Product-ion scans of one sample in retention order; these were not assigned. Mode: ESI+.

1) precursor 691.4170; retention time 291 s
ProductMz	RelativeIntensity (%)
691.4134	33
413.2679	100
301.3333	5
301.1412	31
300.3281	5
184.0729	53

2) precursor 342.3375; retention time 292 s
ProductMz	RelativeIntensity (%)
342.3363	19
324.3270	9
301.1410	100

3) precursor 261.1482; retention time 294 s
ProductMz	RelativeIntensity (%)
160.0128	32
159.9994	22
159.0320	100
141.0052	20
140.9583	20
140.0122	5
139.9997	10
99.9760	28
98.9743	79
88.1166	16
54.9898	3

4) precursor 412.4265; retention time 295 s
ProductMz	RelativeIntensity (%)
412.4302	100
395.3864	11
395.3583	1
394.4222	8
394.3725	2
359.3629	1
354.3741	21
352.3114	2
339.3859	2
338.3813	10
324.3299	4
323.3174	1
298.2989	1
284.2918	7
282.3071	2
254.2825	1
125.0948	1
59.0630	11

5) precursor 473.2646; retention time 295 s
ProductMz	RelativeIntensity (%)
473.2579	13
417.2538	69
413.2656	24
361.1940	100
305.1336	32
249.0695	12
59.0640	5

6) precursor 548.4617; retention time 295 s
ProductMz	RelativeIntensity (%)
548.4565	15
488.3442	5
488.3279	9
376.2230	5
376.2040	5
375.2097	6
270.3155	100

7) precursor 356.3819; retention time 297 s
ProductMz	RelativeIntensity (%)
356.3786	100
339.3450	42
339.0802	2
338.3766	15
338.3383	5
322.3171	5
321.3181	2
310.3459	6
304.3123	2
300.2955	3
300.2870	1
298.3152	2
59.0626	17

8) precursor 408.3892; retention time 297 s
ProductMz	RelativeIntensity (%)
408.3878	16
391.2814	70
279.1586	10
261.1499	5
167.0338	17
149.0228	100
71.0869	3

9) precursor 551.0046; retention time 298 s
ProductMz	RelativeIntensity (%)
551.0031	100
549.2324	2
510.3205	11
510.2955	1
509.3445	4
494.9615	2
494.9368	4
488.9573	2
459.3450	5
140.1417	6
58.0682	2

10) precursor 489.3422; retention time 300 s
ProductMz	RelativeIntensity (%)
489.3441	100
433.2791	27
432.2953	2
432.2721	9
419.3793	2
377.2118	36
376.2118	20
375.2089	5
321.1679	2
321.1534	8
320.1516	14
319.1483	3
300.3298	2
265.0975	2
264.1126	2
264.0857	7
263.0794	1

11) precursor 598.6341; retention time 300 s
ProductMz	RelativeIntensity (%)
598.6380	49
301.3294	43
301.1414	11
300.3253	54
299.3138	100
298.3095	96
111.0906	5

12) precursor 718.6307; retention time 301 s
ProductMz	RelativeIntensity (%)
718.6298	59
300.3261	100
185.0764	5
184.0730	31

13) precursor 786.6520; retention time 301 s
ProductMz	RelativeIntensity (%)
786.6534	100
487.3319	42
431.2721	16
375.2079	9
319.1436	1
300.3252	31

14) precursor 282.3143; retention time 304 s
ProductMz	RelativeIntensity (%)
282.3159	100
265.1743	1
265.1519	1
247.1181	1
240.1724	1
240.1381	1
223.1087	1
219.0786	1
208.0936	3
207.0901	2
206.0878	1
199.1481	1
180.9776	5
152.0313	16
151.0287	20
150.0273	11
149.0232	7
58.0681	3

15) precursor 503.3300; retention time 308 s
ProductMz	RelativeIntensity (%)
503.3293	100
501.7593	2
486.3668	1
486.3476	4
485.4629	2
447.2657	39
445.3846	3
391.2011	35
363.1740	8
363.1573	4
335.1387	7
307.1096	12
251.0540	5
251.0441	7

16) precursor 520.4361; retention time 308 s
ProductMz	RelativeIntensity (%)
520.4297	22
503.3277	100
501.6976	6
447.2620	37
391.2047	37
363.1766	12
335.1384	9
307.1059	8
251.0431	6
88.1129	9

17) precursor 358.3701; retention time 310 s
ProductMz	RelativeIntensity (%)
341.3640	15
341.0944	34
340.3848	100
338.3799	5
272.2957	7
256.9692	3
256.3007	10
254.2867	6

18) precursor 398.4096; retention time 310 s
ProductMz	RelativeIntensity (%)
381.3940	4
381.3760	26
381.2509	3
380.4277	100
380.3792	5
366.3708	3
363.3599	10
363.2236	4
352.3617	6
342.3502	3
342.3325	6
340.3561	15
324.3630	9
310.3115	10
298.3072	4
268.3002	4
59.0650	24

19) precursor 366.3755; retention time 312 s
ProductMz	RelativeIntensity (%)
366.3762	44
88.1133	100

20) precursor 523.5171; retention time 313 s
ProductMz	RelativeIntensity (%)
523.5230	100
506.5058	3
506.4861	2
506.2867	5
505.5361	1
505.5035	15
505.4780	1
488.4888	3
465.4662	2
465.4376	2
465.3947	5
463.3042	9
298.3495	4
296.3328	2
282.3097	1
210.1825	1
132.1401	2
88.1177	1

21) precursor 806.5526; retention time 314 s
ProductMz	RelativeIntensity (%)
806.5540	100
726.5829	8
726.5536	4
726.5272	3
724.5461	9
708.5822	39
665.5156	3
661.4589	2
621.4717	3
603.5332	3
546.5283	8
541.4877	2
528.5129	3
415.2696	4
414.2837	2
413.2709	3
262.2530	9
184.0720	6

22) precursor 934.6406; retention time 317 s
ProductMz	RelativeIntensity (%)
934.6428	100
917.6146	1
861.5571	2
843.5232	1
805.4989	6
749.4255	22
731.4196	7
693.3676	12
675.3575	6
639.4256	2
637.3011	7
619.2876	3
583.3629	2
581.2419	6
563.2244	3
527.3013	10
471.2410	6
415.1732	4

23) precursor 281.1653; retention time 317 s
ProductMz	RelativeIntensity (%)
281.1644	21
207.0913	17
206.0910	7
205.0837	3
151.0277	100
150.0263	64
149.0225	50
122.0330	4

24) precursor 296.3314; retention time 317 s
ProductMz	RelativeIntensity (%)
296.3313	31
279.1602	20
205.0853	17
149.0232	100
121.0288	3

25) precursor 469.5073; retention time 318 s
ProductMz	RelativeIntensity (%)
469.5120	53
452.4205	54
452.3814	11
451.4532	44
451.4198	7
437.4722	10
437.4117	7
434.4059	7
434.3661	10
411.3865	17
396.4183	10
382.3855	7
368.3867	92
353.2744	100
337.3411	9
336.3243	12
102.1275	94
59.0677	11

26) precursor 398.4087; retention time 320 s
ProductMz	RelativeIntensity (%)
398.4137	100
381.3772	7
380.4236	48
380.3455	2
363.3599	2
362.3739	2
356.3556	3
340.3578	33
338.3824	8
324.3581	3
312.3653	2
310.3153	3
282.3093	2
59.0635	15

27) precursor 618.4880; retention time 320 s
ProductMz	RelativeIntensity (%)
618.4927	45
558.4348	8
540.4214	6
530.4453	36
340.3942	100
312.3634	6
282.3220	5
279.1606	9
205.0872	4
149.0220	6

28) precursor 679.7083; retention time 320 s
ProductMz	RelativeIntensity (%)
679.7093	25
340.3583	100
312.3615	4
184.0738	5

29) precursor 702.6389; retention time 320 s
ProductMz	RelativeIntensity (%)
312.3633	100
185.0764	10
184.0735	55

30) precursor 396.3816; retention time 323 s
ProductMz	RelativeIntensity (%)
396.3790	100
379.3727	6
378.4047	5
378.3893	3
378.3636	32
360.3800	4
354.3140	3
354.2949	4
350.3889	5
338.3396	7
336.3255	13
326.3330	4
312.3579	5
298.3122	11
295.1912	4
284.3319	4
118.1207	4
59.0638	5

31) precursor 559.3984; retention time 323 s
ProductMz	RelativeIntensity (%)
559.4040	100
541.4387	4
439.3293	24
438.3240	17
313.3715	6
265.0670	8
59.0663	7

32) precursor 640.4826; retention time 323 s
ProductMz	RelativeIntensity (%)
640.4789	100
623.5012	2
605.4464	1
580.4125	8
550.4269	2
314.3605	5
313.3565	2
312.3628	21
312.1427	4
301.3292	4
301.1428	29
300.3215	5
283.1116	1

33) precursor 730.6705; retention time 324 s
ProductMz	RelativeIntensity (%)
730.6765	49
654.5383	8
391.2849	16
340.3914	59
312.3644	100
284.3317	6
279.1498	4
184.0742	4
149.0254	8

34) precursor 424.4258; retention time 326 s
ProductMz	RelativeIntensity (%)
424.4248	100
407.4038	4
407.3814	5
407.3145	2
406.4162	4
406.3771	2
382.3664	3
371.3682	3
366.4073	5
366.3573	2
364.3881	3
354.3775	4
322.3042	10
312.3612	4
282.3170	7
282.2999	2
239.1539	6
59.0634	33

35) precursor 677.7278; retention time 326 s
ProductMz	RelativeIntensity (%)
677.7263	9
312.3623	100
184.0724	38

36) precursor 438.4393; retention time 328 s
ProductMz	RelativeIntensity (%)
421.3979	10
421.3495	11
421.2697	11
420.4584	12
420.4089	31
397.2933	15
382.3564	10
380.3890	100
378.3199	14
378.1320	13
364.3509	13
285.1761	9
282.3133	15
281.1705	9
261.0467	9
149.0243	8
88.1117	13
59.0632	13

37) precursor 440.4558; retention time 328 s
ProductMz	RelativeIntensity (%)
440.4521	100
423.4276	6
423.3907	4
422.4362	45
422.3591	2
408.4442	1
382.4044	27
340.3631	2
282.3145	4
180.9795	3
142.0881	3
88.1117	2
83.0877	3
59.0636	9

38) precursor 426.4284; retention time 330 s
ProductMz	RelativeIntensity (%)
409.4249	7
409.4031	49
408.4211	94
391.3562	4
368.3922	30
368.3565	73
366.3775	12
340.3598	31
336.3609	12
326.3412	5
312.3144	4
308.3317	5
298.3083	5
296.3265	6
282.3154	27
139.1117	11
111.0820	8
59.0629	100

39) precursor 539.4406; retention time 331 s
ProductMz	RelativeIntensity (%)
521.4822	33
452.4157	31
354.3672	21
326.3871	66
312.3585	100
261.1306	24
261.1089	35
252.1161	12
88.1154	84
59.0647	70

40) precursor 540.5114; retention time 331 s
ProductMz	RelativeIntensity (%)
540.5096	100
523.4003	11
523.3833	6
523.3394	9
522.5496	8
505.4521	8
482.4777	10
453.4019	5
424.4198	3
354.3832	3
326.3841	8
313.3670	6
312.3612	10
264.2646	4
253.1009	4
193.0856	5
88.1120	4
59.0633	20

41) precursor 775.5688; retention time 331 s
ProductMz	RelativeIntensity (%)
775.5623	100
758.5325	2
603.5396	3
590.5195	43
589.5198	5
575.4902	2
566.2198	2
450.4215	5
385.3953	12
384.3821	11
368.3498	5
326.3796	4
312.3715	8
312.3549	2
282.3055	3
281.0524	4
185.0757	2
184.0766	8

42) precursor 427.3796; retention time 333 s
ProductMz	RelativeIntensity (%)
427.3826	59
410.4219	12
409.4373	9
409.4096	9
369.3899	14
369.3522	6
368.3539	16
354.3735	100
341.1376	4
326.3773	7
315.2438	6
282.3156	15
185.1164	44
139.1136	11
121.1052	4
88.1144	13
74.0978	56
59.0634	12

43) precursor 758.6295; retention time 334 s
ProductMz	RelativeIntensity (%)
715.4092	6
699.4954	4
699.4574	10
617.5207	4
617.4521	16
575.4952	4
573.4861	8
405.3839	4
390.3352	4
368.4212	17
368.3542	100
326.3730	3
326.3419	10
312.3670	18
282.3141	14
184.0733	14

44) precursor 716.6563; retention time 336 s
ProductMz	RelativeIntensity (%)
716.6550	57
391.2885	3
326.3781	100
326.3437	9
184.0734	5

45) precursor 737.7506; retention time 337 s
ProductMz	RelativeIntensity (%)
678.4705	5
597.4945	4
596.4756	57
554.4841	4
384.3814	100
383.4102	9
382.4063	5
355.3783	12
354.3751	17
282.3196	5

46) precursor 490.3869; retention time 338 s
ProductMz	RelativeIntensity (%)
490.3836	100
473.3398	1
473.3112	6
472.4165	8
455.4048	1
417.2531	2
389.3750	1
361.2009	2
320.2916	22
296.3005	2
282.3198	2
254.2812	4
193.0833	10
165.0903	3
100.1149	1

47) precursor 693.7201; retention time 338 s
ProductMz	RelativeIntensity (%)
693.7263	27
676.5267	5
550.4844	5
415.2808	4
382.4052	8
368.3854	6
368.3530	4
354.3737	100
340.3907	4
326.3389	5
312.3640	7
282.2809	8
185.0775	8
184.0733	52

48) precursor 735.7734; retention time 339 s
ProductMz	RelativeIntensity (%)
735.7708	44
717.5897	9
594.5375	4
594.5114	7
573.5274	90
572.5248	31
555.5197	65
554.5079	10
550.4949	17
537.4999	4
410.3635	5
382.4041	100
368.4253	9
354.3761	7
284.2971	12
282.2792	11
185.0772	12
184.0732	80

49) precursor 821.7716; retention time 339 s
ProductMz	RelativeIntensity (%)
821.7670	11
763.5338	5
762.4624	6
636.5466	7
622.5165	5
561.5225	3
468.4080	100
312.3718	5
195.0074	3
184.0670	5

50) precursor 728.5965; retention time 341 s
ProductMz	RelativeIntensity (%)
711.5059	9
710.5969	100
710.5349	5
693.5386	3
599.5079	41
548.5339	33
530.5270	9
450.3861	5
450.3531	5
391.2760	6
390.2822	4
338.3826	39
338.3408	4
313.2694	6
282.2776	7
264.2660	28
252.2596	3
184.0735	38

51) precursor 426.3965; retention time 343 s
ProductMz	RelativeIntensity (%)
426.3999	100
409.4212	16
409.4005	15
408.4322	13
408.3951	5
391.3986	6
391.3727	6
370.3699	63
368.3941	9
368.3791	9
368.3499	4
367.3741	5
352.3575	13
326.3383	4
310.3559	9
298.3544	5
282.3144	42
59.0631	44

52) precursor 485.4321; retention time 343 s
ProductMz	RelativeIntensity (%)
485.4283	100
450.4405	3
427.4427	29
427.4210	6
371.3650	14
339.3610	12
298.3690	18
132.1368	45
118.1310	10
71.0573	4
59.0631	25

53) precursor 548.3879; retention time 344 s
ProductMz	RelativeIntensity (%)
548.3884	9
531.4125	51
490.4340	49
475.2949	100
472.4123	88
419.2396	29
363.1723	38
345.2036	5
324.3286	7
307.1126	4
282.3181	24
270.3121	6
251.0473	4
105.0026	3

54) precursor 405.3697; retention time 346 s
ProductMz	RelativeIntensity (%)
405.3714	100
298.3489	1
293.2451	26
251.1964	11
209.1516	5

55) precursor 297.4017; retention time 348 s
ProductMz	RelativeIntensity (%)
280.1579	38
279.2419	3
279.1604	4
206.0903	24
205.0876	10
150.0268	93
149.0237	100
121.0298	7

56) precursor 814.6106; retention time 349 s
ProductMz	RelativeIntensity (%)
814.6080	20
756.5516	100
673.5110	21
672.5114	4
629.5383	13
184.0720	11

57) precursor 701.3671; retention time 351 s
ProductMz	RelativeIntensity (%)
575.5024	100
184.0742	36

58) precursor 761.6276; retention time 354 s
ProductMz	RelativeIntensity (%)
703.5735	100
620.5342	3
576.5071	5
184.0733	25

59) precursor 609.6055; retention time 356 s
ProductMz	RelativeIntensity (%)
609.6050	23
551.5482	100
534.5272	5
533.5394	18

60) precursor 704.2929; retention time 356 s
ProductMz	RelativeIntensity (%)
686.5676	5
185.0761	23
184.0733	100
125.0003	4

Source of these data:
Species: Mus musculus
Time: 24 weeks of age
Strain: C57BL/6
Treatment: high-fat diet plus streptozotocin
Material: dorsal root ganglia
Data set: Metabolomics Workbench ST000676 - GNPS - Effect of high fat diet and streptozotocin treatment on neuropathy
